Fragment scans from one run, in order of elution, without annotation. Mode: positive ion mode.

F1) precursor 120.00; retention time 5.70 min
60.0445;100%
63.9286;46%
58.0653;40%
106.9483;29%
65.9255;26%
90.9209;24%
59.0731;23%
91.9288;21%
67.9243;17%
118.0860;16%
98.9785;15%
56.0497;15%
80.0541;13%
56.9649;13%
97.0792;13%
70.0650;11%
109.0758;10%
116.9857;10%
79.9520;10%
88.9426;9%
100.0789;9%
97.9610;9%

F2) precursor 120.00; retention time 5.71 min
60.0445;100%
58.0653;43%
63.9286;38%
106.9483;32%
90.9210;26%
91.9288;22%
65.9255;21%
59.0731;21%
118.0861;18%
80.0542;15%
56.0497;14%
98.9785;13%
67.9243;13%
97.0792;13%
56.9650;12%
109.0759;11%
70.0651;11%
88.9426;10%
95.0645;10%
97.9610;10%
116.9857;10%
62.9291;9%

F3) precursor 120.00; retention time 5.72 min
60.0445;100%
63.9286;46%
58.0653;36%
106.9483;26%
65.9255;26%
90.9210;22%
91.9288;20%
59.0731;19%
67.9243;17%
118.0860;15%
56.0497;13%
98.9786;13%
56.9650;11%
80.0542;11%
97.0792;11%
97.9611;10%
70.0651;10%
100.0789;9%
109.0759;9%
116.9857;8%
79.9520;8%
95.0645;8%

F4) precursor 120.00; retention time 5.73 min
60.0445;100%
63.9286;46%
58.0653;40%
65.9255;25%
106.9483;25%
90.9209;22%
59.0731;21%
91.9288;19%
67.9243;18%
118.0860;16%
56.0497;14%
98.9785;14%
56.9649;13%
80.0541;13%
97.9610;12%
97.0791;11%
100.0789;11%
70.0650;10%
79.9520;9%
109.0758;9%
116.9857;9%
95.0645;9%

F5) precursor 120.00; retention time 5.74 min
60.0445;100%
63.9286;44%
58.0653;36%
65.9255;25%
106.9483;24%
90.9210;22%
91.9288;20%
59.0731;19%
67.9243;15%
118.0860;14%
56.0497;13%
98.9785;12%
80.0541;11%
56.9650;10%
70.0651;10%
97.0791;10%
100.0789;9%
97.9610;9%
109.0758;8%
116.9857;8%
95.0645;8%
79.9520;8%

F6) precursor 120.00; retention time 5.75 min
60.0445;100%
58.0653;47%
63.9286;43%
106.9483;32%
59.0731;26%
90.9210;26%
65.9255;24%
91.9288;23%
118.0860;17%
56.0497;17%
67.9243;17%
80.0542;15%
98.9785;14%
97.0792;13%
97.9611;12%
56.9650;12%
70.0651;11%
109.0759;11%
88.9426;10%
62.9291;9%
95.0645;9%
79.9520;9%

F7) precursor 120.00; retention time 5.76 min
60.0445;100%
63.9287;40%
58.0653;37%
106.9483;26%
65.9255;22%
90.9210;21%
59.0731;20%
91.9289;19%
67.9243;16%
118.0861;15%
56.0497;13%
80.0542;12%
98.9786;12%
97.0792;11%
100.0789;10%
97.9611;10%
70.0651;10%
109.0759;10%
56.9650;9%
88.9426;8%
95.0645;8%
79.9520;8%

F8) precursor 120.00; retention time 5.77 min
60.0445;100%
58.0653;44%
63.9287;40%
106.9483;28%
59.0731;25%
90.9210;24%
65.9255;22%
91.9289;21%
118.0861;17%
67.9243;14%
56.0497;14%
80.0542;13%
97.0792;12%
98.9786;11%
70.0651;11%
109.0759;10%
100.0790;10%
56.9650;10%
88.9426;10%
97.9611;10%
62.9291;9%
84.0873;9%

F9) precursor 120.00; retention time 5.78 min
60.0445;100%
63.9287;41%
58.0653;39%
65.9255;24%
106.9483;23%
59.0731;22%
90.9210;20%
91.9289;19%
118.0861;15%
67.9243;15%
56.0497;13%
98.9786;12%
80.0542;12%
70.0651;11%
97.9611;11%
56.9650;10%
97.0792;10%
109.0759;9%
100.0789;9%
79.9520;8%
95.0645;7%
88.9426;7%

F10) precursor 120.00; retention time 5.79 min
60.0445;100%
63.9287;44%
58.0653;43%
106.9483;27%
90.9210;25%
65.9255;24%
59.0731;24%
91.9288;22%
118.0861;17%
67.9243;16%
56.0497;15%
97.0792;12%
80.0542;12%
98.9786;12%
70.0651;11%
56.9650;10%
97.9611;10%
109.0759;10%
88.9426;9%
79.9520;8%
100.0789;8%
84.0873;8%

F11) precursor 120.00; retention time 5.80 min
60.0445;100%
63.9286;40%
58.0653;39%
106.9483;26%
59.0731;23%
90.9210;22%
65.9255;21%
91.9288;19%
118.0860;17%
67.9243;14%
56.0497;14%
80.0542;11%
97.0792;11%
98.9785;10%
109.0759;10%
97.9610;10%
70.0651;9%
56.9650;9%
100.0789;9%
88.9426;8%
95.0645;8%
79.9520;8%

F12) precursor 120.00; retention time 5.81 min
60.0445;100%
58.0653;43%
63.9286;42%
106.9483;30%
65.9255;24%
59.0731;24%
90.9210;23%
91.9288;20%
118.0861;19%
67.9243;16%
56.0497;15%
80.0542;13%
97.0792;13%
70.0651;13%
98.9785;13%
97.9611;11%
109.0759;11%
100.0789;11%
56.9650;10%
95.0645;9%
62.9291;8%
79.9520;8%

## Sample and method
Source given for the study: Air samples (PM2.5)
MS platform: Q Exactive HF-X
Run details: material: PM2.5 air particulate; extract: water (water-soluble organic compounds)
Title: MCOH LC-Orbitrap HRMS ESI+ WSOC Dataset
